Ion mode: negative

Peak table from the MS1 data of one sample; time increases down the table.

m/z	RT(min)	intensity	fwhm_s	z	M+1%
1023.974	1.63	1.2e1	4	-	-
551.937	1.63	5.1e0	4	-	-
928.003	1.64	2.9e1	4	-	-
536.960	1.64	2.2e1	3	-	-
555.969	1.64	1.1e1	6	-	-
341.101	1.64	7.9e0	4	-	-
506.005	1.65	2.0e1	7	-	-
168.891	1.65	1.6e1	4	-	-
963.970	1.65	1.3e1	3	-	-
572.958	1.65	1.0e1	5	-	-
178.018	1.66	2.1e1	3	-	-
915.066	1.66	1.8e1	4	-	-
926.995	1.67	2.9e1	4	-	-
897.041	1.67	2.7e1	7	-	-
591.000	1.68	1.6e1	4	-	-
115.001	1.70	3.0e1	6	-	-
445.934	1.70	2.0e1	2	-	-
221.902	1.70	7.1e0	6	-	-
438.203	1.70	6.1e0	4	-	-
196.954	1.72	3.3e1	4	-	-
515.947	1.73	2.6e1	3	-	-
381.895	1.73	1.5e1	6	-	-
400.936	1.73	1.2e1	4	-	-
341.114	1.73	1.0e1	3	-	-
170.938	1.73	8.2e0	4	-	-
126.952	1.74	1.6e1	4	-	-
966.203	1.74	3.0e0	3	-	-
183.015	1.75	1.4e1	5	-	-
272.096	1.76	8.1e0	5	-	-
452.029	1.77	2.4e1	3	-	-
358.976	1.77	9.7e0	5	-	-
613.156	1.77	7.1e0	4	-	-
632.156	1.78	9.1e0	5	-	-
164.896	1.78	5.1e0	7	-	-
102.055	1.79	1.9e1	5	-	-
427.145	1.82	1.7e1	4	-	-
162.980	1.82	5.1e0	4	-	-
111.008	1.83	1.3e1	5	-	-
102.948	1.83	1.3e1	10	-	-
120.997	1.83	1.3e1	6	-	-
565.046	1.86	2.4e1	5	-	-
156.948	1.86	5.1e0	3	-	-
146.945	1.86	4.4e0	7	-	-
309.114	1.87	2.5e1	4	-	-
352.008	1.87	2.0e1	5	-	-
800.967	1.87	4.1e0	3	-	-
766.209	1.88	1.6e1	3	-	-
150.038	1.88	9.1e0	3	-	-
629.192	1.88	6.7e0	4	-	-
358.992	1.89	2.1e1	4	-	-
116.927	1.89	1.5e1	15	-	-
703.003	1.89	9.3e0	4	-	-
134.984	1.89	6.6e0	5	-	-
272.088	1.89	1.4e1	4	-	-
668.080	1.89	1.3e1	5	-	-
117.017	1.90	2.1e1	4	-	-
791.224	1.90	1.1e1	4	-	-
117.929	1.90	4.1e0	6	-	-
669.210	1.91	7.1e0	4	-	-
1241.369	1.94	3.1e1	3	-	-
911.240	1.95	3.2e1	4	-	-
911.264	1.95	2.9e1	4	-	-
341.103	1.95	1.1e1	6	-	-
102.948	1.96	1.7e1	6	-	-
113.023	1.96	1.5e1	10	-	-
569.072	1.96	1.2e1	3	-	-
145.933	1.96	4.1e0	4	-	-
178.047	1.97	3.3e1	5	-	-
598.092	1.97	2.1e1	4	-	-
183.015	1.98	1.8e1	6	-	-
629.188	2.00	8.1e0	4	-	-
502.961	2.00	2.6e1	3	-	-
388.051	2.01	1.4e1	2	-	-
585.984	2.01	7.1e0	5	-	-
579.024	2.02	6.1e0	5	-	-
1007.287	2.03	2.5e1	6	-	-
113.020	2.03	9.1e0	7	-	-
1313.392	2.04	1.9e1	3	2	105
162.051	2.04	6.1e0	4	-	-
178.841	2.04	4.1e0	6	-	-
152.900	2.05	1.4e1	8	-	-
130.085	2.05	3.0e1	3	-	-
161.046	2.05	2.6e1	3	-	-
306.076	2.05	2.0e1	5	-	-
282.078	2.05	1.6e1	3	-	-
1314.899	2.06	8.1e0	4	-	-
1692.485	2.06	6.1e0	6	-	-
1466.933	2.07	1.4e1	5	-	-
1080.824	2.07	7.1e0	4	-	-
160.892	2.07	6.1e0	9	-	-
1079.319	2.08	1.9e1	7	-	-
1161.336	2.08	1.2e1	8	-	-
646.174	2.09	2.2e1	5	-	-
161.042	2.09	1.8e1	5	-	-
647.182	2.09	1.6e1	3	-	-
134.990	2.10	7.1e0	3	-	-
1466.392	2.10	7.1e0	5	-	-
146.935	2.11	1.2e1	4	-	-
1619.958	2.11	7.1e0	9	-	-
450.051	2.12	2.7e1	3	-	-
1466.898	2.12	9.1e0	5	-	-
128.029	2.12	4.1e0	3	-	-
1160.814	2.14	8.1e0	3	-	-
777.209	2.15	1.6e1	4	-	-
116.928	2.16	1.5e1	5	-	-
115.919	2.16	4.8e0	5	-	-
1538.429	2.16	6.1e0	7	-	-
116.925	2.17	1.4e1	5	-	-
118.992	2.17	9.1e0	3	-	-
102.946	2.18	1.4e1	4	-	-
613.121	2.18	8.4e0	6	-	-
665.043	2.18	7.1e0	4	-	-
401.981	2.20	7.1e0	5	-	-
101.023	2.21	9.1e0	4	-	-
480.021	2.22	9.1e0	6	-	-
145.927	2.22	4.1e0	5	-	-
612.143	2.22	1.6e1	4	-	-
113.026	2.22	9.7e0	4	-	-
453.957	2.22	5.1e0	4	-	-
135.046	2.23	3.2e1	3	-	-
949.294	2.24	1.3e1	4	-	-
580.143	2.25	1.7e1	3	-	-
206.970	2.27	9.8e0	4	-	-
162.892	2.27	8.1e0	4	-	-
270.867	2.27	3.0e0	5	-	-
1473.958	2.28	7.1e0	3	-	-
309.106	2.29	3.0e1	4	-	-
446.006	2.31	2.2e1	4	-	-
643.098	2.31	1.6e1	4	-	-
1399.454	2.31	4.1e0	4	-	-
102.949	2.32	2.3e1	7	-	-
162.978	2.33	7.1e0	9	-	-
178.974	2.33	7.1e0	7	-	-
160.891	2.33	5.1e0	6	-	-
436.032	2.33	1.9e1	13	-	-
450.047	2.33	4.1e0	3	-	-
1086.317	2.35	7.1e0	4	-	-
1014.806	2.35	4.1e0	4	-	-
447.014	2.35	4.1e0	4	-	-
341.092	2.36	2.7e1	3	-	-
134.984	2.36	8.1e0	3	-	-
562.977	2.38	2.7e1	2	-	-
206.978	2.38	1.3e1	4	-	-
103.921	2.38	1.2e1	5	-	-
118.988	2.38	6.7e0	10	-	-
481.055	2.39	2.1e1	3	-	-
116.927	2.39	1.8e1	14	-	-
487.154	2.40	7.1e0	3	-	-
742.059	2.40	5.7e0	4	-	-
283.051	2.41	1.4e1	4	-	-
437.037	2.42	7.1e0	3	-	-
619.996	2.42	7.1e0	6	-	-
145.930	2.42	4.1e0	3	-	-
611.132	2.44	3.0e1	6	1	38
101.025	2.46	2.1e1	4	-	-
113.021	2.46	1.4e1	2	-	-
508.105	2.46	9.1e0	3	-	-
161.044	2.47	2.7e1	5	-	-
436.042	2.47	1.4e1	7	-	-
103.919	2.47	9.1e0	6	-	-
388.003	2.48	1.5e1	3	-	-
178.974	2.48	7.1e0	6	-	-
448.980	2.48	5.7e0	2	-	-
388.058	2.48	5.1e0	5	-	-
101.943	2.49	4.1e0	4	-	-
183.018	2.49	1.6e1	8	-	-
403.122	2.49	1.0e1	2	-	-
449.101	2.51	2.1e1	3	-	-
1481.013	2.51	2.0e0	3	-	-
102.948	2.52	1.8e1	8	-	-
374.051	2.54	1.5e1	4	-	-
134.868	2.54	4.1e0	8	-	-
529.969	2.54	2.0e0	4	-	-
162.892	2.56	9.1e0	7	-	-
122.022	2.57	2.8e1	3	-	-
464.053	2.57	2.4e1	4	-	-
152.900	2.57	8.8e0	6	-	-
115.918	2.57	6.9e0	7	-	-
494.004	2.58	8.5e0	4	-	-
104.924	2.58	3.0e0	5	-	-
160.892	2.59	4.1e0	6	-	-
1269.423	2.60	4.1e0	4	-	-
342.062	2.61	3.3e1	2	-	-
183.014	2.61	1.5e1	3	-	-
103.916	2.62	8.1e0	5	-	-
114.055	2.64	2.7e1	5	-	-
113.022	2.64	6.1e0	5	-	-
146.945	2.65	1.1e1	4	-	-
363.155	2.65	6.1e0	4	-	-
545.062	2.66	1.4e1	3	-	-
134.988	2.66	7.1e0	4	-	-
502.038	2.66	5.4e0	3	-	-
403.045	2.67	2.0e1	3	-	-
631.126	2.67	1.1e1	2	-	-
833.303	2.68	1.3e1	4	-	-
587.074	2.69	4.1e0	4	-	-
343.060	2.70	9.1e0	4	-	-
178.975	2.71	8.7e0	5	-	-
408.024	2.71	6.1e0	3	-	-
116.927	2.71	1.8e1	6	-	-
